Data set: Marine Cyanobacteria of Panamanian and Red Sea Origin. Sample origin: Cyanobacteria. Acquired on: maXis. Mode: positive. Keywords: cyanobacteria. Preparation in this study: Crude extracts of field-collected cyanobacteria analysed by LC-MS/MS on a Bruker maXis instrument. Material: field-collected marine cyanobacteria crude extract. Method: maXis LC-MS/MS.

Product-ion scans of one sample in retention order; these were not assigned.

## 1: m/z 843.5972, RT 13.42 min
over 20%: 503.244	565.247	521.251	566.253	535.265	841.701	567.298	783.599	522.257	323.159

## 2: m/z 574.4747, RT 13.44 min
over 20%: 574.483
5 to 20%: 572.448
up to 5%: 571.419	572.533	140.030	134.114	283.255	273.257	500.394	463.303

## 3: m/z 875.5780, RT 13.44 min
over 20%: 875.586	872.624	873.631	323.114
5 to 20%: 305.104	815.566	259.097	816.581	703.452	813.603

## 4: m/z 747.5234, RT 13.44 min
over 20%: 715.507	716.512	744.535	745.559	709.380
5 to 20%: 286.140	744.582	290.152	539.423	450.213

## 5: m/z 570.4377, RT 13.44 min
over 20%: 570.444	568.431	197.133	145.098	169.103	198.138	107.083	173.130	135.116	478.399

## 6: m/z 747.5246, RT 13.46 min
over 20%: 747.529	715.505	716.503	289.153
5 to 20%: 717.507	165.090	414.384	318.160	189.127	285.125

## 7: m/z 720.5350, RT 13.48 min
over 20%: 720.540	496.288	717.590	608.411	278.138
5 to 20%: 609.417	716.585	437.270	718.577	436.264

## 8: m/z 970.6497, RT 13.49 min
over 20%: 970.657
5 to 20%: 418.181	910.638	419.185	968.694	475.254	965.701	858.543	912.682	967.654

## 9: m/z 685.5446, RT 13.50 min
over 20%: 685.546	683.561
5 to 20%: 683.639	643.544	372.255	683.512	683.216

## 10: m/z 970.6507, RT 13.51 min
over 20%: 970.660	418.185
5 to 20%: 910.630	967.684	911.642	400.177	798.511	372.179	531.290	146.117

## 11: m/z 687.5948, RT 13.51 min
over 20%: 687.599	685.548
5 to 20%: 685.356
up to 5%: 684.425	165.164	316.197	110.911	129.986	136.111	163.077

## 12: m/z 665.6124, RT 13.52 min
over 20%: 366.337	367.342	665.618	662.531
5 to 20%: 662.477	663.542	427.378	368.339	611.410	388.244
